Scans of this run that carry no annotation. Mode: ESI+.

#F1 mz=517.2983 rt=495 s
86.0981 40
130.0444 12
143.1179 13
171.1125 17
199.0648 10
216.0996 33
217.0791 35
228.1342 20
234.1058 39
234.1181 9
240.1279 13
285.1508 17
329.1847 14
347.2023 21
370.2463 8
387.1707 17
398.2418 48
399.2278 20
472.2870 12
499.2833 47
500.2589 10
517.2928 100

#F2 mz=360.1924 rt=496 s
70.0673 72
98.0596 5
116.0734 7
120.0823 26
166.0870 3
213.1101 6
213.1204 18
217.1263 12
263.1356 100
360.1883 69

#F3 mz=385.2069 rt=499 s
72.0820 7
86.0979 51
99.0509 4
127.0467 33
132.1022 20
139.0118 15
155.0400 5
181.0976 100
209.0974 37
226.1122 35

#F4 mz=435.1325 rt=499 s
155.9719 16
281.0203 100
347.1015 18
394.1140 50

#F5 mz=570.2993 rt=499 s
86.0928 9
164.1001 20
164.1143 9
194.1242 5
212.1208 15
221.0706 15
230.1267 10
230.1464 15
277.1975 34
305.1932 24
307.2060 18
324.0323 18
325.2197 18
486.2600 45
498.2486 34
516.2513 100

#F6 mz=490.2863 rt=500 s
72.0832 46
157.0921 17
157.1090 69
233.1390 21
233.1573 42
334.1902 100

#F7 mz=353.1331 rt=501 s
72.0870 22
119.0551 5
123.0426 3
136.0765 28
144.1040 9
145.0020 4
165.0572 11
172.0934 8
353.1315 100

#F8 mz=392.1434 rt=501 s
57.0712 4
84.0480 4
120.0793 13
121.0827 5
136.0691 6
136.0765 4
149.0240 100
150.0264 41
166.0782 8
181.0539 6
183.0886 4
247.1131 10
359.0789 12

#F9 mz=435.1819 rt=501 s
155.9781 7
235.0124 23
265.0154 3
281.0202 57
394.0883 11
435.1806 100

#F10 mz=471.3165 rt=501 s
86.0955 9
156.0988 9
227.1786 3
379.1261 11
379.1508 4
471.3178 100

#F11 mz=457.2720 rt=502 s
70.0625 23
70.0690 8
115.0907 69
211.1471 100

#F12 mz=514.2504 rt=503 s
70.0701 12
72.0796 12
201.1222 91
240.1319 44
351.1543 100
351.1747 27
369.1684 41

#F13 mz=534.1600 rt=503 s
132.0409 4
132.0479 9
144.0442 12
162.0531 74
162.0639 13
164.0371 5
169.0485 7
174.0633 13
188.0337 100
188.0919 3
206.0478 25
248.0544 16
332.0739 44
350.0943 42

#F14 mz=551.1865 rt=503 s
109.0361 17
127.0374 5
132.0463 16
162.0529 86
164.0264 6
164.0355 24
188.0357 100
206.0442 36
224.0562 21
263.0798 12
265.0847 27
274.0801 8
289.1027 16
332.0632 30
332.0900 24
350.0865 29
350.1013 7
509.2733 16
509.3003 16
534.2835 88
534.3329 22

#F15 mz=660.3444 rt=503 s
72.0850 2
115.0854 1
158.0949 1
286.1456 4
497.2507 6
514.2723 8
532.2740 16
660.3392 100

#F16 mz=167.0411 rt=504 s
55.9597 9
56.9679 12
71.9530 24
74.9284 8
84.9585 100
115.0498 14

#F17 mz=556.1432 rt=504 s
556.1372 100
556.1646 27
556.2350 3
556.2616 9
556.3036 17
556.3204 5

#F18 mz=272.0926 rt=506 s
70.9577 8
84.9573 5
84.9664 14
120.0482 22
128.0577 17
152.0661 24
154.0684 21
154.0862 24
156.8898 22
167.0688 13
181.0704 63
183.0658 20
196.0790 100
197.0846 21
198.0886 55
226.0886 30
244.0902 31
244.1047 15

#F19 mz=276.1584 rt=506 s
72.0841 27
114.1013 22
115.0517 20
131.1281 21
157.1125 14
159.0571 22
165.0712 26
171.0402 21
178.0773 53
179.0827 31
181.0627 19
189.0708 31
190.0784 31
205.0602 15
207.0815 49
218.0741 22
219.0801 39
235.0753 71
245.0591 18
247.0712 27
263.0700 100
265.0868 50

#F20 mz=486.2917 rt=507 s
70.0680 28
86.1032 3
169.1338 46
197.1361 5
199.1425 30
219.1347 10
316.1887 100
396.2189 7

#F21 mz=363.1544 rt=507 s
72.0844 19
120.0903 97
122.0567 12
146.0983 13
148.1009 40
152.0766 27
217.0569 33
219.1034 65
251.0573 35
327.1373 100

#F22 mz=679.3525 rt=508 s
230.1425 5
261.1317 28
315.1638 6
589.2928 51
595.2891 68
595.3192 17
607.2902 77
607.3250 34
625.3146 26
625.3419 9
661.3199 58
661.3610 45
679.3490 100

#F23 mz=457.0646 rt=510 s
70.0678 49
86.0970 6
160.9919 100
179.0038 12
183.1525 50
211.1479 19
245.0824 27
259.0922 14
271.0254 29
305.0307 46
305.0499 23
310.1703 8
313.0252 23
344.1715 20
344.1872 77
347.0344 33
357.0286 8
393.0446 13

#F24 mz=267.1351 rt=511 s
68.0526 6
84.9605 4
96.0395 5
110.0626 13
124.0565 13
126.0511 9
131.0029 6
149.0572 18
151.0916 24
193.1331 100
239.1352 17
267.1373 12

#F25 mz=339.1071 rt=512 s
89.0429 5
117.0351 21
145.0282 100
149.0624 6
177.0441 13
177.0578 78
233.0421 89
294.1139 25

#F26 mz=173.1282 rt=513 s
55.9367 14
62.9820 16
67.9337 6
72.9386 7
90.9033 100

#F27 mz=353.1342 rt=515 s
70.0636 100

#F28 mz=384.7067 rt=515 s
70.0724 7
86.0921 8
91.0537 33
136.0751 100
140.0844 20
147.0413 16
163.0572 5
175.1166 23
195.0895 24
221.0965 26
255.1344 48
272.1731 7

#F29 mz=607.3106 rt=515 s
70.0677 12
136.0730 20
143.1139 4
143.1232 9
171.1135 22
193.1004 51
217.1139 59
217.1245 16
261.1669 20
316.1667 13
363.2068 100
380.1770 10
391.1948 22
607.3089 27

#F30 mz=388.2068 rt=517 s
70.0700 6
73.0505 34
111.0405 8
129.0494 4
129.0574 3
173.1241 10
190.9975 18
248.9865 15
250.9554 12
250.9714 28
265.0269 14
266.9956 100
267.0072 62
268.9687 12
281.0442 3
281.0631 16
344.1449 4
355.0540 7
355.0744 94
370.1376 15
371.0885 7
388.2048 4

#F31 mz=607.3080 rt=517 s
70.0677 15
75.0571 6
136.0747 64
143.1168 24
171.1143 5
193.0923 41
193.1097 5
217.1165 100
221.0894 5
228.1472 6
363.1786 21
363.1939 21
363.2159 31
391.1886 15
607.3047 14

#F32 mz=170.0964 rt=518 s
55.0577 15
77.0406 31
89.0404 8
96.9625 10
114.0499 6
127.0525 33
128.0630 30
128.9613 6
130.0624 9
141.0668 28
142.0637 17
142.0785 9
143.0808 22
143.0885 14
152.0697 41
154.0670 100
155.0719 36
167.0589 10
167.0680 10
167.0791 17
168.0802 60
170.0992 62

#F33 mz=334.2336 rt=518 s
55.0577 5
72.0826 55
118.0852 40
144.1039 100
144.9739 6
172.0938 60
241.1155 15
289.1663 12

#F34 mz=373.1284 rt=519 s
73.0486 40
75.0465 11
155.0491 11
180.9633 8
207.0069 11
224.9353 7
250.9659 34
252.9619 15
252.9773 23
255.0992 39
255.1196 7
266.9926 12
267.0087 43
268.9970 100
270.9683 7
281.0556 19
283.0528 21
319.1646 16
327.0948 8
327.1130 23
357.0511 13
357.0718 43

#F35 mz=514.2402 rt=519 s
70.0742 12
81.0381 9
86.0941 5
138.0557 12
150.0864 18
159.1211 25
166.0869 13
183.1025 20
186.0687 7
187.1082 71
189.1043 14
237.1222 30
265.1055 56
267.1337 81
285.1302 100
352.1877 19
430.1763 20
430.1852 46
460.1877 11
460.2225 42

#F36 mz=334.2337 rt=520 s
55.0589 21
72.0821 35
72.0899 6
118.0888 7
120.0836 7
144.1015 100
172.0914 38
172.1032 21
191.1215 9
289.1758 4

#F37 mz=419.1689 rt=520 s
57.0745 3
85.1052 29
130.0623 15
149.0222 38
159.0896 33
167.0316 6
191.0200 18
231.1135 20
255.0963 35
255.1092 7
288.1974 23
327.1217 100
327.1456 24

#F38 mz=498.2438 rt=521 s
152.0713 38
170.0728 5
188.0863 45
198.1102 32
221.1327 85
251.1333 32
252.0959 13
269.1494 54
414.2000 100
444.2023 26
462.2325 18
480.2379 9

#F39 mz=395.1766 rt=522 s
112.0781 9
120.0821 24
140.0708 2
166.0848 42
167.0763 3
185.0861 5
193.0079 7
267.1204 4
305.1484 12
314.1515 4
395.1788 100

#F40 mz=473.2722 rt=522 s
116.0700 6
120.0824 90
121.0840 34
194.1195 71
195.1242 100
197.0065 14
305.0311 36
370.0581 39
388.0311 30
388.0575 20

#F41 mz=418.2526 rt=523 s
165.0565 16
182.0862 6
194.1191 17
211.1439 6
212.1313 36
319.1601 88
355.1928 100

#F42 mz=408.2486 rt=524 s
69.0728 7
86.0978 97
136.0751 7
165.0546 5
182.0796 6
199.1808 100
227.1761 30
295.1600 7
295.1730 8

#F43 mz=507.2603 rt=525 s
201.1260 2
489.2337 24
489.2585 11
507.2540 100

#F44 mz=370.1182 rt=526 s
135.0678 12
136.0609 3
162.0781 100
208.0830 76

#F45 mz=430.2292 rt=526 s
164.0717 14
203.1013 5
204.0674 38
386.1762 7
430.2255 100

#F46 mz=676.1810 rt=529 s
139.0466 88
217.0690 40
513.1572 100
514.1494 15

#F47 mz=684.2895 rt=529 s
147.0657 13
207.0328 23
207.0432 6
221.0766 18
247.1150 32
273.1194 3
281.0386 60
281.0637 17
341.0151 100
354.1534 15
355.0695 17
355.0849 11
384.1611 16
400.9652 8
400.9915 18
429.0767 12
429.0966 50
630.2483 35

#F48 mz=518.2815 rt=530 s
86.0915 4
171.1099 50
217.0949 11
303.1527 100
518.2752 77

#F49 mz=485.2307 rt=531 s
156.0695 29
192.1274 4
207.1104 51
208.1175 41
235.0984 9
235.1111 13
236.1122 22
237.1136 20
238.1289 9
256.1378 7
256.1554 14
274.1406 35
335.1277 5
400.1840 17
401.1998 100

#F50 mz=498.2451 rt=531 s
122.0613 3
221.1236 100
221.1358 22
241.1503 27
249.1144 5
249.1295 19
251.1384 21
269.1428 7
343.1623 22
414.1860 12
414.2135 87
426.2523 6

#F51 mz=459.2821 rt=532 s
73.0645 61
86.0933 14
86.1021 10
115.0926 8
147.1038 100
229.1168 57
247.1457 59
459.2764 40

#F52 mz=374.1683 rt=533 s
73.0461 23
74.0514 10
86.0987 14
87.0473 17
98.9884 15
135.0142 4
188.0685 25
194.0051 8
208.9931 9
213.1244 9
227.1025 50
251.9571 10
252.9616 10
253.9631 19
261.1432 10
267.9916 5
268.0055 30
269.0103 10
269.9915 15
270.0079 25
358.0811 17
374.1631 100

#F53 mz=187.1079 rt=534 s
55.9370 65
56.9460 78
56.9691 100
65.9674 8
70.0642 11
71.9287 55
71.9479 11
72.9380 50
81.9676 6
97.9716 32
100.9299 7
100.9364 39
100.9570 72
106.0012 60
108.0096 27
109.9964 20
122.0832 21
124.0040 22
128.9460 7
130.0678 30
136.0097 83
165.1422 17

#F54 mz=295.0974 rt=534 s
84.9615 51
163.0185 7
211.1495 8
249.0939 100
267.1051 21

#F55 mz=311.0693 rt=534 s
68.0520 9
70.0690 6
72.9413 12
110.9758 6
131.0043 7
139.9943 9
140.9795 9
166.9830 5
169.0006 5
169.0116 5
181.0033 5
181.9595 5
195.0155 7
195.0317 36
208.9964 12
211.1387 6
211.1561 8
221.0824 14
223.0193 11
234.9782 9
237.0324 12
267.0833 100

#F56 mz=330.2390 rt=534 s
55.0577 15
72.0833 100
86.0973 3
171.1469 81
199.1418 21
231.1677 12
294.1440 5

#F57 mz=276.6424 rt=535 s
68.9641 10
70.0683 95
70.9590 10
82.9859 22
86.0994 6
98.9795 30
112.9857 25
131.0000 82
138.1280 21
211.1458 100
212.1511 17

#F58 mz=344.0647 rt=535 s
70.0665 48
98.9821 10
101.0264 13
165.1373 17
168.0462 9
179.9980 18
183.1438 18
230.1180 25
231.1301 35
249.0823 8
249.0957 21
251.0272 5
260.0155 11
260.0417 32
265.0553 11
285.0603 17
303.0364 100
303.0479 54
327.0851 51

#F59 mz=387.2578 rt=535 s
82.9809 13
84.9600 3
112.9919 9
131.0009 100
177.0072 78
249.0837 14
267.1018 4
295.1035 14
313.1129 6
341.1211 8

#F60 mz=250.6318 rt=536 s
56.9660 21
65.9699 7
70.0688 22
105.9976 15
110.9745 8
122.0901 13
124.0106 29
137.0295 8
138.0150 6
138.0258 10
138.1411 6
147.0189 10
159.0130 9
164.0381 13
167.1504 7
167.1672 9
201.0649 7
206.0822 10
207.0481 17
211.1474 50
221.1008 13
249.0905 100

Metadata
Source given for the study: vinegar
Acquired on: Agilent 5977B,  TripleTOF5600
Material: commercial vinegar
Dataset: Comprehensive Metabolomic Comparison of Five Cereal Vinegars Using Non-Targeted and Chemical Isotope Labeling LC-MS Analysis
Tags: GC-MS, LC-MS
Repository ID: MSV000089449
